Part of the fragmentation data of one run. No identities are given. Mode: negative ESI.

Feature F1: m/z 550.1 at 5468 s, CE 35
{"mz_array": [160.8,165.0,201.6,218.2,219.8,262.9,323.0,392.9,433.4,448.6,454.3,478.6,482.6,489.4,490.9,495.3,496.0,503.4,504.2,505.4,511.9,514.2,515.0,521.4,522.9,531.6,532.4,533.3],
 "intensity_array": [3,3,14,4,60,9,6,2,10,6,100,6,3,6,3,7,4,2,7,13,3,41,4,7,6,29,20,12]}

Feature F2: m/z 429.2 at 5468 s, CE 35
{"mz_array": [142.9,243.1,263.4,281.4,303.3,325.3,327.6,339.3,341.4,343.2,345.3,353.7,355.5,357.4,358.1,374.0,383.4,385.6,391.5,393.5,395.4,397.5,402.2,403.5,411.0,411.7,413.5,414.8],
 "intensity_array": [12,8,16,10,13,26,15,97,79,19,13,14,24,9,11,9,29,45,9,22,31,18,11,8,100,17,25,28]}

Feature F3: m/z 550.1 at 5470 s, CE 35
{"mz_array": [177.9,201.8,219.8,279.8,447.4,454.3,463.1,479.4,486.9,493.1,503.4,504.5,505.5,506.6,512.4,513.1,514.1,531.2,532.1,533.2,534.8,535.7],
 "intensity_array": [2,11,60,2,1,100,1,4,2,3,3,6,8,2,5,1,26,4,6,1,2,2]}

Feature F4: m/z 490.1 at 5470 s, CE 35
{"mz_array": [200.9,416.4,432.5,443.1,444.2,452.1,454.3,455.2,472.0,472.9,475.1,481.5],
 "intensity_array": [1,2,2,2,3,4,100,3,2,2,2,2]}

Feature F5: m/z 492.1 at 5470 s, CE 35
{"mz_array": [445.6,448.5,454.2,455.4,456.3,457.4,473.4,474.3,475.6,484.0],
 "intensity_array": [1,3,48,18,100,5,1,4,2,1]}

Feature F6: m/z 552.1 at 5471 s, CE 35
{"mz_array": [201.9,202.9,204.0,208.9,219.9,220.8,221.8,281.0,366.0,454.3,455.3,456.2,464.3,467.1,479.3,489.9,491.6,493.5,505.4,506.3,507.3,507.9,514.2,515.4,516.3,533.6,534.4,537.6],
 "intensity_array": [4,3,12,3,32,8,64,3,2,5,21,100,2,3,4,3,2,4,4,3,12,7,14,15,26,9,14,4]}

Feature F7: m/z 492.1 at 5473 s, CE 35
{"mz_array": [163.0,202.8,263.3,281.3,309.5,310.3,424.2,430.3,433.6,435.1,445.6,446.7,448.3,449.1,454.2,455.4,456.3,457.3,473.7,474.5,475.2,477.1],
 "intensity_array": [1,1,1,1,2,1,2,1,3,1,5,5,5,1,52,24,100,5,10,4,6,1]}

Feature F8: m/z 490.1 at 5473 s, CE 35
{"mz_array": [405.2,443.3,444.2,446.6,452.3,454.2,455.3,471.4,472.2,473.2,475.3],
 "intensity_array": [1,2,2,2,4,100,2,5,1,4,2]}

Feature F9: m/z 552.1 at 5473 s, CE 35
{"mz_array": [203.9,219.8,221.9,267.0,271.8,285.1,295.1,366.0,368.1,391.5,435.2,454.3,455.6,456.4,479.2,482.6,484.0,489.9,496.1,506.4,507.5,514.2,515.3,516.2,533.5,534.4,535.3,537.1],
 "intensity_array": [11,18,78,3,3,3,3,4,3,4,3,15,17,100,3,3,3,10,4,7,6,14,19,24,12,6,3,4]}

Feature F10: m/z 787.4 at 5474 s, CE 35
{"mz_array": [419.4,441.4,442.6,454.4,455.5,456.2,457.3,632.0,688.0,691.0,699.5,700.4,703.4,740.6,741.3,743.1,748.6,749.4,750.4,751.6,754.0,758.3,769.1,770.2,780.1],
 "intensity_array": [7,3,2,10,17,100,34,1,3,1,20,12,2,1,2,1,6,9,3,6,1,2,5,2,2]}

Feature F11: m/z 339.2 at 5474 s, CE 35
{"mz_array": [147.0,157.1,169.8,171.0,182.9,184.1,197.1,198.4,226.1,239.2,245.3,255.2,263.4,267.2,268.2,269.0,271.3,275.3,277.2,281.1,291.6,293.2,295.3,296.4,303.3,321.2,322.1,323.3],
 "intensity_array": [1,2,1,2,48,7,4,2,2,2,5,2,2,2,1,2,11,6,2,5,1,4,9,1,3,100,8,39]}

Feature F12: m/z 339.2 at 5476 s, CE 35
{"mz_array": [138.9,170.1,183.1,184.0,197.0,239.0,245.5,252.7,253.8,263.1,268.2,271.4,275.7,277.4,283.5,285.1,287.4,293.7,295.2,297.0,303.2,309.6,311.3,321.3,322.4,323.3],
 "intensity_array": [1,4,29,8,4,2,1,1,3,2,1,12,5,1,2,1,1,2,10,1,4,1,2,100,1,33]}

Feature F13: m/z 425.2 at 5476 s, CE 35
{"mz_array": [172.6,179.0,180.9,187.1,233.2,277.1,294.8,309.4,327.3,341.8,352.2,353.4,355.2,357.3,363.4,367.6,369.4,371.3,373.2,379.3,381.2,381.9,389.2,390.1,395.3,397.5,407.1,408.1],
 "intensity_array": [15,4,4,6,6,4,15,12,5,5,12,14,3,36,18,5,3,7,7,15,38,20,21,8,3,6,100,11]}

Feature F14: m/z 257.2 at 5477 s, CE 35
{"mz_array": [85.0,129.9,139.1,141.0,142.8,161.2,163.2,169.1,176.9,183.9,195.1,197.1,199.1,201.0,211.2,213.2,214.9,218.8,220.8,227.3,237.1,239.1,239.7,241.2,242.2],
 "intensity_array": [2,2,5,2,2,2,12,6,2,2,12,25,13,2,51,23,3,11,8,2,12,100,4,29,3]}

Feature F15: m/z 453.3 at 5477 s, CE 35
{"mz_array": [201.0,205.1,365.3,371.0,391.5,399.0,407.4,409.4,415.3,417.5,435.0,436.3,438.2],
 "intensity_array": [4,1,2,1,1,2,100,3,1,2,9,1,1]}

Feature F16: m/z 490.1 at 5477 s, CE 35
{"mz_array": [200.8,284.3,285.3,361.4,364.1,372.2,384.8,390.7,399.2,400.9,418.2,422.3,430.2,431.8,443.3,444.2,445.7,446.4,447.5,451.5,452.3,452.9,454.2,471.1,472.2,473.5,474.3,487.5],
 "intensity_array": [4,2,2,1,2,1,1,2,3,2,3,2,1,4,1,4,4,2,1,1,5,1,100,2,2,1,2,2]}

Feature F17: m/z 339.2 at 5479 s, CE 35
{"mz_array": [168.9,169.9,183.0,184.0,197.1,197.9,200.8,211.2,242.0,248.7,251.3,253.2,271.4,275.4,276.4,277.2,281.1,295.1,296.1,297.2,303.1,321.2,322.1,323.3,339.4],
 "intensity_array": [1,4,33,4,2,2,1,1,1,2,2,2,6,7,3,2,1,14,3,1,4,100,11,48,4]}

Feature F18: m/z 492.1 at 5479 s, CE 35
{"mz_array": [239.0,392.1,415.4,428.4,445.7,446.3,447.1,454.2,455.2,456.2,457.2,473.2,474.1,474.8,476.3],
 "intensity_array": [1,1,2,1,2,2,2,46,24,100,5,4,2,3,1]}

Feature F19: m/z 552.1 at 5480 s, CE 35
{"mz_array": [202.0,203.2,203.8,219.9,220.9,221.9,299.0,320.0,339.8,419.4,440.0,448.5,454.3,455.4,456.2,465.3,481.4,506.2,507.2,508.0,509.5,514.2,515.4,516.3,533.4,535.5,536.3,537.3],
 "intensity_array": [3,3,11,24,7,66,4,3,2,4,3,3,16,38,100,2,3,8,14,11,4,13,7,16,11,4,2,8]}

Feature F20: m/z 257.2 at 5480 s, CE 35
{"mz_array": [144.8,147.2,155.1,156.9,169.1,172.0,177.2,185.8,189.4,195.2,197.3,199.2,202.7,211.2,213.1,215.0,219.0,221.0,221.9,223.1,227.5,229.2,237.0,237.6,239.2,241.2,242.1,243.2],
 "intensity_array": [4,2,4,4,3,2,3,2,2,18,5,1,7,43,58,5,2,28,2,2,4,7,1,2,100,24,3,5]}

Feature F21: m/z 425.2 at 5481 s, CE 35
{"mz_array": [154.8,253.3,271.1,277.3,307.0,309.3,313.2,325.2,327.4,329.4,333.5,339.8,349.2,351.3,353.1,357.3,362.5,371.3,379.3,381.3,382.2,390.1,398.4,405.1,407.2,408.2,410.7,425.0],
 "intensity_array": [8,8,7,4,3,17,16,4,24,6,6,11,6,5,28,20,7,15,16,41,7,23,9,16,100,5,5,3]}

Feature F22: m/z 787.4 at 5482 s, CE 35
{"mz_array": [302.2,409.9,413.2,417.3,426.3,435.4,441.4,442.4,454.3,455.2,456.2,457.2,460.5,505.5,517.5,610.1,671.0,699.5,700.4,740.5,741.2,748.6,749.5,750.8,751.7,769.9,773.5,779.7],
 "intensity_array": [2,1,1,2,2,3,2,2,8,18,100,53,2,3,1,2,3,12,6,3,3,7,8,11,4,3,2,3]}

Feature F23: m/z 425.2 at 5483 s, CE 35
{"mz_array": [167.1,179.0,255.4,266.9,277.7,305.3,311.1,327.2,335.6,338.5,347.3,353.4,357.2,361.6,363.5,364.9,367.3,373.1,378.9,379.5,380.3,381.2,382.1,389.4,398.5,405.3,407.1,407.8],
 "intensity_array": [4,11,5,9,4,10,7,25,5,12,9,33,10,10,14,5,6,5,12,7,20,42,24,13,18,6,100,18]}

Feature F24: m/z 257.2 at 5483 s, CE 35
{"mz_array": [83.0,87.1,115.0,125.3,169.3,170.7,172.1,195.2,197.0,201.0,201.7,211.2,213.1,215.0,219.8,220.9,222.1,229.0,239.1,240.1,241.1],
 "intensity_array": [2,6,5,2,2,1,4,18,8,3,5,46,36,1,2,34,3,4,100,2,10]}

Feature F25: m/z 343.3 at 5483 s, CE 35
{"mz_array": [222.8,224.9,255.4,259.2,283.1,287.1,296.7,298.0,299.1,300.0,311.4,325.3,326.3,327.2,329.2,343.4],
 "intensity_array": [2,1,2,4,3,2,3,4,4,4,4,100,1,4,2,2]}

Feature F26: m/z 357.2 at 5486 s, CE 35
{"mz_array": [171.3,173.2,187.0,199.0,201.0,227.4,229.3,231.3,243.2,255.2,257.0,263.2,271.3,273.4,285.3,295.0,297.2,299.3,310.3,311.1,313.3,315.2,320.1,321.5,323.2,339.3,340.0,341.4],
 "intensity_array": [2,2,2,3,3,2,2,2,2,2,4,3,5,2,5,2,5,6,5,2,14,3,2,3,9,100,1,13]}

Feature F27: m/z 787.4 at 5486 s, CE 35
{"mz_array": [439.2,441.3,442.2,454.2,455.5,456.3,457.3,535.8,587.5,699.5,700.3,740.4,741.2,748.7,749.8,750.6,751.6,755.4],
 "intensity_array": [1,4,3,5,17,100,38,1,1,8,2,3,1,5,6,9,9,2]}

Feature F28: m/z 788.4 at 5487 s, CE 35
{"mz_array": [386.4,417.3,419.2,420.6,428.1,437.4,443.5,454.3,456.2,457.2,458.3,506.1,518.1,564.5,677.8,681.3,700.6,701.4,720.0,727.0,742.4,743.9,749.5,750.5,751.7,752.6,770.4,788.5],
 "intensity_array": [2,4,3,3,7,3,6,6,93,100,97,5,2,2,9,2,13,29,3,6,36,2,20,10,13,6,12,3]}

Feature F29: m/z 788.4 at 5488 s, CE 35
{"mz_array": [283.4,419.3,435.5,443.2,456.2,457.3,458.2,522.0,547.6,574.4,651.4,681.1,699.4,700.4,701.5,720.3,742.3,743.0,746.7,749.6,750.6,751.7,752.7,767.3,770.1,771.6,773.8,778.9],
 "intensity_array": [2,5,2,3,76,67,100,2,3,2,4,3,2,12,15,2,17,6,3,8,34,16,7,2,6,4,2,7]}

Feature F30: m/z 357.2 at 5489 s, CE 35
{"mz_array": [185.1,199.1,201.2,213.2,215.2,229.2,241.3,243.2,257.3,261.2,263.3,269.0,271.3,283.2,285.2,287.5,297.1,299.2,310.3,311.3,313.3,315.5,321.3,323.4,329.2,339.3,340.0,341.3],
 "intensity_array": [4,2,3,7,2,6,2,3,5,2,2,3,6,4,5,2,3,10,5,2,19,2,2,8,2,100,2,17]}

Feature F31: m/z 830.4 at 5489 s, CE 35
{"mz_array": [285.2,359.3,397.2,454.2,462.1,495.2,498.4,499.7,500.5,645.6,650.3,662.0,665.3,680.5,698.3,723.2,734.2,738.2,762.2,783.7,791.4,792.4,794.3,806.1,810.5,811.7,812.3,830.4],
 "intensity_array": [9,15,14,9,5,11,6,36,7,6,6,10,24,5,12,5,15,5,9,20,18,7,100,9,5,19,21,19]}

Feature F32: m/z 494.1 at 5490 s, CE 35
{"mz_array": [203.1,225.1,231.0,241.1,261.4,280.3,325.0,326.4,351.3,426.6,431.6,437.2,447.4,448.2,449.4,450.3,455.1,456.2,457.4,458.4,459.3,475.3,476.3,477.2,479.4],
 "intensity_array": [1,1,1,3,1,2,1,2,1,2,1,2,2,8,4,3,6,100,25,49,1,11,21,8,9]}

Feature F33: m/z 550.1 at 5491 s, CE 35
{"mz_array": [201.9,219.9,256.0,431.4,452.6,454.3,460.3,467.3,473.8,487.3,490.3,493.5,504.3,505.3,506.5,507.3,512.3,513.2,514.3,522.8,531.3,532.3,535.3,549.8],
 "intensity_array": [14,71,1,1,3,100,2,1,2,1,1,1,3,6,1,2,1,3,31,1,7,4,3,2]}

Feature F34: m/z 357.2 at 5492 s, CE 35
{"mz_array": [171.1,201.0,213.0,215.2,229.2,241.2,243.3,257.2,261.3,263.2,271.2,273.4,283.3,285.2,287.4,297.3,299.2,301.3,310.5,311.3,313.2,315.4,321.3,323.4,325.3,339.3,340.1,341.3],
 "intensity_array": [3,3,2,2,6,2,4,2,2,2,4,2,3,3,2,5,7,2,3,4,12,3,4,4,2,100,2,13]}

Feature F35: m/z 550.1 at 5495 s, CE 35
{"mz_array": [201.8,219.9,241.0,278.1,302.0,340.8,401.2,425.3,453.1,454.2,459.3,463.6,469.3,471.4,477.6,491.6,494.4,495.3,496.4,505.8,507.4,511.5,514.2,531.6,532.6,533.9,535.1,536.3],
 "intensity_array": [4,92,6,3,5,4,5,4,4,100,5,6,5,5,7,4,6,9,14,25,5,2,58,15,13,7,3,7]}

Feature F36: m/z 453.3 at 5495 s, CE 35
{"mz_array": [200.9,391.5,407.4,409.7,416.3,417.1,434.4,435.0,436.0],
 "intensity_array": [4,2,100,2,1,1,2,12,3]}

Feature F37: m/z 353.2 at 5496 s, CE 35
{"mz_array": [183.0,241.2,257.1,259.2,277.4,283.2,285.4,291.2,295.4,297.4,299.1,309.3,311.0,317.3,335.2,336.2,337.3,338.3,349.2],
 "intensity_array": [3,3,2,11,2,1,2,2,1,1,2,5,1,2,100,6,20,1,1]}

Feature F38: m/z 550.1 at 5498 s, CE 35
{"mz_array": [201.9,217.9,219.9,322.1,338.0,409.9,440.2,454.3,462.2,470.2,477.5,479.2,489.1,493.0,502.8,504.0,505.1,506.5,511.1,512.1,513.1,514.2,531.2,532.0,532.7,534.1,536.4,541.3],
 "intensity_array": [18,2,84,4,2,2,3,100,4,2,3,2,2,4,3,5,3,4,2,2,4,43,10,17,2,2,2,2]}

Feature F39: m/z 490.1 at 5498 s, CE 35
{"mz_array": [200.9,397.2,430.5,443.2,444.3,445.5,452.3,453.7,454.3,472.2],
 "intensity_array": [1,1,1,2,3,1,2,13,100,3]}

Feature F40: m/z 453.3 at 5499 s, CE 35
{"mz_array": [200.8,218.8,272.3,319.2,388.7,407.3,408.5,409.3,417.2,418.3,435.0,436.2,439.3],
 "intensity_array": [10,1,2,1,2,100,2,3,2,1,4,2,3]}

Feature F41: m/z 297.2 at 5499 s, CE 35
{"mz_array": [125.1,171.0,183.0,184.0,185.0,197.2,203.0,209.0,225.3,226.0,227.0,233.4,235.3,237.2,239.4,240.2,251.2,252.1,253.2,259.1,261.8,267.2,279.2,281.3],
 "intensity_array": [2,2,25,6,4,2,1,1,5,1,2,2,2,6,2,1,1,2,100,4,40,2,57,2]}

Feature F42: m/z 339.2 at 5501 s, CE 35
{"mz_array": [183.0,184.0,197.0,211.2,225.8,239.1,240.3,241.0,245.2,271.3,275.4,281.1,283.2,291.3,292.6,293.3,295.4,297.4,311.3,319.3,321.3,322.1,323.3,339.6],
 "intensity_array": [25,4,2,2,1,1,1,1,2,17,2,1,1,4,1,1,9,3,4,1,100,4,30,3]}

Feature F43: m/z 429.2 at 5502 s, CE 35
{"mz_array": [143.1,143.9,175.9,179.0,213.1,215.3,243.1,263.2,321.4,325.4,339.3,341.4,347.3,355.2,357.3,361.1,371.2,382.9,383.7,385.3,392.0,393.3,394.0,407.1,408.5,410.5,411.3,413.1],
 "intensity_array": [5,5,4,4,6,5,5,16,6,6,100,20,7,10,27,6,13,6,13,25,10,9,7,4,5,21,63,13]}

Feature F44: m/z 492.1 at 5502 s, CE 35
{"mz_array": [202.8,226.0,248.0,270.9,319.3,342.9,345.1,359.1,378.0,394.6,399.5,434.8,437.2,445.1,446.4,447.2,448.2,449.3,451.0,454.3,455.2,456.2,457.4,473.3,474.2,474.9,475.5,477.0],
 "intensity_array": [2,2,2,4,3,4,3,3,2,4,3,7,5,2,2,4,7,5,3,53,21,100,8,8,17,5,17,10]}

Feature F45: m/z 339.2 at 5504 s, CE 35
{"mz_array": [129.1,157.4,170.1,183.0,184.0,197.1,212.0,239.1,245.3,271.3,275.3,279.2,281.4,283.0,293.1,295.2,296.2,297.2,301.9,304.2,311.3,319.3,321.3,322.4,323.4,339.5],
 "intensity_array": [3,1,2,27,6,3,2,2,2,16,2,4,2,4,1,16,2,2,2,1,3,2,100,3,38,4]}

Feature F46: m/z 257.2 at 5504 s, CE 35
{"mz_array": [92.8,125.1,177.3,183.2,188.9,194.5,195.3,197.2,198.1,200.7,202.9,209.2,211.2,213.2,215.2,218.9,219.9,220.9,222.0,223.2,224.9,227.2,239.1,240.0,241.3,242.0,242.9,253.2],
 "intensity_array": [2,3,2,3,4,6,7,14,7,5,2,2,21,43,2,3,4,36,6,3,6,17,100,5,5,8,6,8]}

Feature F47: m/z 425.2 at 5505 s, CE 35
{"mz_array": [199.2,227.1,241.4,273.0,278.9,284.3,295.2,324.0,326.2,327.6,333.3,343.1,345.5,353.3,363.7,365.3,369.3,379.4,380.6,381.4,383.2,384.2,388.9,390.2,398.7,407.4,408.4,409.3],
 "intensity_array": [14,13,6,10,7,6,9,6,9,16,8,5,6,13,6,15,12,20,10,18,6,8,36,12,6,100,17,15]}

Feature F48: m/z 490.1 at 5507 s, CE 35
{"mz_array": [443.1,444.3,445.4,446.2,452.2,454.3,455.3,471.3,472.3],
 "intensity_array": [2,1,2,1,3,100,2,1,2]}

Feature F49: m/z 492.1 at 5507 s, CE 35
{"mz_array": [203.0,445.4,454.2,455.2,456.2,457.2,473.5,474.4,477.1],
 "intensity_array": [2,3,42,23,100,2,2,4,1]}

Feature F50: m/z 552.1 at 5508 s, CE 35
{"mz_array": [168.8,201.8,203.8,219.9,220.9,221.9,299.1,360.1,443.3,454.3,455.2,456.3,479.2,488.1,490.2,506.1,507.2,508.1,514.4,515.5,516.4,524.3,528.6,533.4,534.3,535.5,537.3,538.8],
 "intensity_array": [3,5,20,27,6,91,2,3,2,19,26,100,2,2,2,25,17,4,15,15,28,2,5,11,9,6,6,2]}

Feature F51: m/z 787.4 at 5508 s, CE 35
{"mz_array": [441.3,442.4,454.2,455.4,456.2,457.3,699.4,700.5,741.0,748.5,749.5,750.5,751.5,769.4],
 "intensity_array": [3,3,9,19,100,38,4,1,2,8,6,5,8,1]}

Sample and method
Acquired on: LTQ-FT (Thermo Fisher Scientific)
Sample: a blank or control run
Dataset: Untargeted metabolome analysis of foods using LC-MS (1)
